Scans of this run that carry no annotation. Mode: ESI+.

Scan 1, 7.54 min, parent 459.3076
**+++ (above 33% of base peak)** 459.3062
**++ (8-33%)** 291.1691
**+ (below 8%)** 121.0993, 171.1604, 175.1429, 185.0932, 243.2156, 274.0125, 311.1512, 313.1483, 379.2125, 397.2265, 398.2451, 407.2429, 442.0961, 456.2401, 456.4348, 457.3027

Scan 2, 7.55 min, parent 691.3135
**+++ (above 33% of base peak)** 691.3162
**++ (8-33%)** 115.0825, 137.0657, 377.3199, 549.4821, 689.5401
**+ (below 8%)** 116.0758, 124.1105, 181.0219, 191.1412, 192.1428, 225.1706, 254.1363, 277.1395, 311.2504, 311.2960, 321.2380, 337.1154, 347.2833, 359.3102, 369.1826, 373.0493, 378.2930, 391.2922, 395.3217, 396.3354, 397.3333, 518.3853, 550.4963, 551.5007, 575.4576, 576.4729, 577.4681, 602.0211, 671.3316, 677.0243

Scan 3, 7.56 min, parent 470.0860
**+++ (above 33% of base peak)** 167.9933, 221.0208, 303.0954
**++ (8-33%)** 95.0810, 122.0962, 135.0743, 135.1080, 136.1097, 137.0226, 148.0270, 162.0408, 163.1164, 165.0885, 168.9919, 182.1000, 188.0360, 189.1252, 192.1289, 194.0084, 205.0821, 206.0066, 222.1044, 228.0847, 233.1281, 265.1841, 269.1008, 270.1177, 286.0814, 288.1957, 301.2287, 304.1035, 305.0926, 311.3004, 382.3138, 421.0846, 468.2052

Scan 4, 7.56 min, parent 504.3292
**+++ (above 33% of base peak)** 247.2026, 392.1980, 504.3221
**++ (8-33%)** 107.9960, 145.0632, 165.0908, 169.0867, 181.1208, 181.1491, 182.1239, 191.1440, 203.0224, 226.1249, 231.0746, 231.1485, 231.1719, 300.0444, 339.2093, 343.2315, 364.2272, 388.2361, 391.2786, 502.6955
**+ (below 8%)** 150.1253, 184.0437, 197.0782, 219.2121, 236.1249, 260.0241, 275.0832, 325.1923, 326.2333, 393.2047, 448.2808, 450.1599, 486.3248

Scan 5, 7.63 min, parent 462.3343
**+++ (above 33% of base peak)** 191.1424, 239.1405, 247.2031, 295.1998
**++ (8-33%)** 135.1158, 155.0817, 174.9889, 176.1174, 185.1303, 192.1456, 193.1481, 207.0248, 217.1564, 240.1450, 249.2116, 296.2011, 311.1990, 312.1980, 330.9521, 367.2675
**+ (below 8%)** 135.0755, 145.0534, 161.0982, 219.9552, 243.2054, 248.2119, 278.1426, 285.0064, 295.1498, 297.1835, 307.1943, 328.0006, 337.2489, 338.2170, 348.1248, 348.2024

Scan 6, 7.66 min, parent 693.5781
**+++ (above 33% of base peak)** 115.0830, 116.0660, 359.2990, 377.3179, 378.3037, 395.3239, 549.4843, 550.4900, 690.5457, 693.5759
**++ (8-33%)** 116.0860, 117.0741, 133.0973, 159.0731, 164.1485, 217.1012, 239.2455, 255.0477, 263.2152, 281.2690, 322.2900, 331.3096, 347.1693, 359.3941, 360.3113, 379.3276, 396.3255, 413.3345, 549.4223, 551.4847, 576.4689, 581.2402, 592.5321, 622.0323, 629.3010, 691.3328

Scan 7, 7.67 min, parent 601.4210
**+++ (above 33% of base peak)** 117.0892, 175.1310, 233.1734, 331.2111, 389.2515, 447.2888, 448.2840, 505.3330, 563.3721
**++ (8-33%)** 108.0866, 115.0709, 176.1412, 197.1120, 199.0885, 212.1460, 217.0506, 223.1465, 235.1346, 239.0817, 300.0418, 335.1806, 363.2566, 371.2442, 390.2214, 390.2592, 391.2619, 409.2628, 430.2851, 465.3265, 506.3371, 521.3950, 528.1618, 545.3620, 561.3620, 564.3655, 576.3669

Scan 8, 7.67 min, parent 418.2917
**+++ (above 33% of base peak)** 103.0526, 105.0686, 287.0067, 304.1584, 306.1649, 307.1598, 364.0695, 380.1873
**++ (8-33%)** 135.0459, 148.1195, 157.9771, 171.1170, 213.0322, 231.1038, 267.0000, 333.2068, 334.3228, 371.1226, 416.2621, 416.2918, 416.3628

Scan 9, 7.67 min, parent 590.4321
**+++ (above 33% of base peak)** 115.0736, 117.0863, 157.1227, 175.1340, 231.1622, 260.1270, 280.1526, 367.2617, 507.2616, 530.3487
**++ (8-33%)** 99.0735, 101.0941, 160.0699, 173.1331, 190.1521, 195.0016, 204.1516, 233.1392, 244.1426, 275.1571, 280.1955, 281.1625, 284.1765, 305.1650, 310.2288, 336.2384, 337.2056, 354.2198, 418.2042, 418.2333, 471.3128, 510.2713, 527.1760, 528.3322, 533.4366, 585.2369

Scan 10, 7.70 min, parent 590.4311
**+++ (above 33% of base peak)** 115.0733, 117.0891, 157.1189, 175.1318
**++ (8-33%)** 99.0797, 101.0965, 108.0880, 116.0770, 133.0791, 137.1064, 158.1214, 167.0667, 174.1244, 189.1270, 193.0814, 200.1035, 204.9277, 214.9864, 215.1643, 231.1642, 233.1689, 266.1469, 291.2198, 309.2433, 349.2768, 352.9401, 367.2634, 471.3177, 480.2320, 528.3244, 530.2785, 530.3492, 531.3491, 587.4129, 588.3187, 588.4193

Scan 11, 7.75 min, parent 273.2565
**+++ (above 33% of base peak)** 191.1742, 203.1746
**++ (8-33%)** 95.0813, 107.0676, 107.0831, 109.1093, 119.0743, 122.1052, 133.1056, 135.1193, 137.1256, 146.1073, 147.1176, 149.1341, 204.1783, 216.1096, 217.1954, 230.1433, 271.2626
**+ (below 8%)** 105.0683, 187.1037, 211.8950

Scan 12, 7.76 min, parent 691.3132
**+++ (above 33% of base peak)** 691.3156
**++ (8-33%)** 115.0855, 137.0661, 377.3144, 378.3011, 395.3280, 549.4882, 550.4918, 689.5437
**+ (below 8%)** 97.1029, 101.0560, 108.0558, 113.0955, 116.0728, 133.0948, 135.0798, 142.0471, 149.1307, 155.1413, 229.1396, 280.2621, 332.2916, 335.2949, 373.2730, 396.2079, 436.2914, 497.3416, 551.4869, 571.1711, 575.3226, 575.4739, 576.4703, 629.4224, 671.5150, 689.4504, 689.4930

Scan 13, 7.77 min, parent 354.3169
**+++ (above 33% of base peak)** 228.2290, 241.1938
**++ (8-33%)** 97.0434, 113.0768, 131.0849, 141.1136, 222.1717, 229.2371, 240.1470, 241.2338, 242.1977, 310.3035
**+ (below 8%)** 129.0652, 130.0679, 185.1299, 189.1486, 214.0788, 239.1384, 242.1738, 262.2150, 313.2841, 332.3128

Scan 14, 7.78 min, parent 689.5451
**+++ (above 33% of base peak)** 549.4915, 575.4764, 689.5441
**++ (8-33%)** 109.0965, 113.0952, 137.0688, 151.1498, 169.0944, 237.2219, 239.2353, 240.2136, 267.0829, 280.2567, 281.2542, 321.2499, 332.1119, 336.1740, 373.2587, 375.2824, 377.3212, 378.2737, 381.2756, 383.2607, 391.2933, 392.3016, 395.3317, 453.2654, 550.4473, 550.4893, 551.4915, 629.4221, 671.5248
**+ (below 8%)** 351.2214, 376.2871, 409.3012, 622.0398

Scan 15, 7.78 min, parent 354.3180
**+++ (above 33% of base peak)** 228.2334, 241.1948
**++ (8-33%)** 99.0599, 111.1172, 113.0739, 131.0914, 145.0958, 147.0826, 157.1050, 182.0419, 185.1271, 227.2060, 234.0136, 240.0701, 255.2091, 258.8567, 296.2743, 310.3128, 315.0233, 319.7471, 331.2972, 335.2159
**+ (below 8%)** 188.1518

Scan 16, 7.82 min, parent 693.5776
**+++ (above 33% of base peak)** 115.0851, 377.3165, 378.2961, 395.3297, 549.4872, 550.4822, 693.5784
**++ (8-33%)** 95.0836, 96.0925, 116.0555, 116.0808, 140.0806, 159.0738, 171.0612, 237.2220, 280.2617, 282.2762, 288.1603, 331.3127, 332.2913, 332.3690, 334.1626, 379.3020, 392.2878, 396.3305, 435.2719, 551.4741, 551.5062, 575.5112, 675.5623, 689.5428, 690.5479, 691.3092, 691.3981, 691.4363, 691.5554

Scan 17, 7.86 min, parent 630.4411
**+++ (above 33% of base peak)** 117.0896, 175.1294, 233.1752, 313.1972, 331.2082, 389.2508, 445.2747, 447.2920, 505.3320, 563.3779, 621.4341
**++ (8-33%)** 101.0961, 115.0736, 157.1180, 177.1398, 233.1455, 234.1744, 235.1339, 255.1370, 268.0815, 308.1612, 314.2030, 315.2018, 327.2541, 328.2295, 388.2320, 390.2502, 442.1994, 448.3016, 473.4077, 487.3325, 488.3094, 503.3083, 506.2569, 506.3257, 561.3854

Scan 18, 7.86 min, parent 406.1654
**+++ (above 33% of base peak)** 155.0807, 167.9909, 239.1788
**++ (8-33%)** 95.0814, 107.0438, 118.9961, 125.1087, 155.0561, 168.0262, 168.9946, 183.1154, 189.0029, 194.0940, 197.1284, 199.1340, 214.1154, 262.1355, 283.2013, 291.1750, 294.1834, 327.9745, 334.1681, 339.2233, 362.2397, 362.2930, 387.1626, 406.1627
**+ (below 8%)** 187.1054, 191.0068

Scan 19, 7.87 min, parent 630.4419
**+++ (above 33% of base peak)** 117.0892, 389.2522, 447.2886, 505.3369, 621.4294
**++ (8-33%)** 97.0604, 115.0752, 117.0664, 133.0773, 175.1325, 186.1224, 191.0883, 215.1625, 233.1784, 255.1517, 271.1321, 273.1806, 313.1932, 325.2155, 331.1358, 371.2432, 390.2458, 429.2778, 442.2410, 445.2795, 448.2884, 504.3134, 506.3492, 512.1851, 526.3733, 545.3693, 561.3705, 563.3785, 564.3698, 572.3965, 605.4172

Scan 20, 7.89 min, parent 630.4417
**+++ (above 33% of base peak)** 117.0878, 175.1331, 313.1979, 389.2480, 390.2486, 447.2917, 505.3362, 563.3718
**++ (8-33%)** 99.0796, 115.0740, 157.1193, 159.1375, 166.1303, 177.1174, 215.1485, 233.1723, 234.1767, 314.2053, 331.2037, 349.2507, 371.2453, 372.2369, 387.2262, 445.2719, 448.2798, 479.2650, 503.3192, 505.2206, 506.3320, 507.3567, 556.4202, 561.3594, 564.3784, 621.4183, 622.4050, 627.3902

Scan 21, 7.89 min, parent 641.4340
**+++ (above 33% of base peak)** 641.4349
**+ (below 8%)** 115.0846, 117.0894, 157.0816, 159.0747, 161.1362, 175.1302, 233.1638, 235.1170, 237.2327, 239.1371, 256.1606, 304.1492, 305.1557, 351.3082, 352.2211, 353.2768, 364.2628, 369.3138, 371.2409, 381.2950, 391.2734, 391.3232, 445.2674, 446.2803, 447.2924, 476.1936, 490.1912, 505.3340, 506.3389, 563.3652, 564.3629, 595.0198, 620.4161, 622.4268, 623.0662

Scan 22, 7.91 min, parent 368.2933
**+++ (above 33% of base peak)** 241.1932
**++ (8-33%)** 157.1019, 242.1978, 368.2925
**+ (below 8%)** 113.0561, 158.0922, 163.0513, 186.1406, 203.1602, 241.2271, 284.2878, 308.2706, 316.1006

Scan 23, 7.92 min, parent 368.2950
**+++ (above 33% of base peak)** 241.1938, 368.2997
**++ (8-33%)** 141.1310, 157.0982, 286.2237
**+ (below 8%)** 109.0929, 131.0834, 166.9830, 171.1233, 181.1539, 188.1394, 204.1666, 226.0532, 242.1848, 242.2038, 242.2856, 284.2868, 301.2463, 317.2446, 340.2231, 366.2716

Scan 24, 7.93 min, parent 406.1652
**+++ (above 33% of base peak)** 155.0827, 167.9915, 239.1774
**++ (8-33%)** 156.0862, 168.9923, 169.9821, 183.1171, 240.1870
**+ (below 8%)** 134.9937, 135.0132, 137.1253, 141.0696, 147.1142, 152.0088, 154.0746, 158.0633, 167.9415, 169.1006, 180.0718, 197.1316, 217.1441, 238.8795, 241.1702, 258.1156, 261.0303, 296.2929, 321.2062, 360.3460, 403.3022, 403.4083, 406.1708

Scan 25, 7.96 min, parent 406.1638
**+++ (above 33% of base peak)** 155.0851, 167.9921, 239.1757
**++ (8-33%)** 168.9929, 169.9882, 183.1140, 240.1838
**+ (below 8%)** 156.0828, 183.9887, 186.0540, 195.1172, 198.0886, 198.1401, 211.1549, 217.1930, 237.1301, 239.1427, 258.1327, 265.2367, 309.1701, 329.1225, 331.0742, 334.2320, 360.2702, 361.1682, 363.2440, 372.1764, 379.4496, 390.1976, 403.4030

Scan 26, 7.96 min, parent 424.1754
**+++ (above 33% of base peak)** 155.0825, 167.9915, 239.1766
**++ (8-33%)** 169.9888, 183.1125, 240.1799
**+ (below 8%)** 123.0994, 135.0118, 148.0107, 155.1703, 156.0894, 168.1783, 169.0073, 169.0997, 170.1532, 173.0486, 187.1583, 224.1532, 239.2285, 240.1456, 241.1861, 251.0507, 259.1198, 272.0559, 282.0159, 360.1789, 374.1801, 406.1671, 422.3076

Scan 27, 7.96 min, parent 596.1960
**+++ (above 33% of base peak)** 191.1409, 446.0889, 596.1902
**++ (8-33%)** 192.1449, 323.1986, 383.2229, 447.0885, 448.0947, 540.1308
**+ (below 8%)** 124.1100, 135.0811, 166.9877, 167.9901, 175.1120, 176.0636, 177.0692, 177.0918, 187.1097, 191.0720, 194.0821, 207.0778, 249.1446, 250.1417, 281.1462, 282.1620, 285.0502, 291.1556, 337.2190, 338.2245, 373.1605, 384.2172, 390.0254, 406.0663, 415.1903, 430.2153, 541.1263

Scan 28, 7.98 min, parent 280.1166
**+++ (above 33% of base peak)** 167.9900
**++ (8-33%)** 110.0070, 135.0099, 167.9597, 168.9947, 186.1073
**+ (below 8%)** 170.0989, 173.0757, 209.1763, 220.0876, 223.1401

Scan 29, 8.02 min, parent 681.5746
**+++ (above 33% of base peak)** 115.0819, 116.0784, 159.0729, 351.3031, 352.2844, 369.3081, 681.5710
**++ (8-33%)** 114.0728, 131.1112, 133.0968, 138.0679, 171.0968, 199.9258, 213.1451, 251.1689, 264.2310, 300.7899, 309.2938, 333.2683, 334.2533, 351.9807, 353.2871, 354.2710, 354.3012, 367.3002, 370.2895, 371.3345, 377.3098, 378.3150, 381.1306, 381.1827, 387.2778, 395.3460, 396.3224, 645.2733, 679.4308

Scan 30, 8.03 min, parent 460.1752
**+++ (above 33% of base peak)** 209.1309, 237.1239
**++ (8-33%)** 103.0531, 105.0694, 210.1319, 222.1037, 238.1308, 293.1825, 294.1899, 356.1118, 357.1117
**+ (below 8%)** 141.0884, 145.0965, 159.0755, 174.0287, 177.0103, 179.9917, 181.0941, 193.0985, 195.0575, 195.0792, 207.9950, 215.1525, 236.1203, 239.1306, 262.1252, 278.1490, 279.1736, 280.1725, 300.0502, 301.0552, 352.2905, 359.3247, 404.1075, 417.1228, 433.2993

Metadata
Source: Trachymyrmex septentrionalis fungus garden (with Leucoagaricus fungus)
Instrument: maXis
Study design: Fungus gardens of the ant Trachymyrmex septentrionalis were collected from colonies at several sites and extracted with dichloromethane-methanol. The study is a survey of fungus garden chemistry by LC-MS/MS, with solvent blanks and standard mixes as controls.
Sample: method: UPLC C18 reversed phase, maXis Q-TOF, ESI positive; extract: dichloromethane-methanol 2:1; latitude and longitude as deposited: 34.39 N, 79.00 W; material: fungus garden; health: healthy; setting: North Carolina (colony collection site)
Title: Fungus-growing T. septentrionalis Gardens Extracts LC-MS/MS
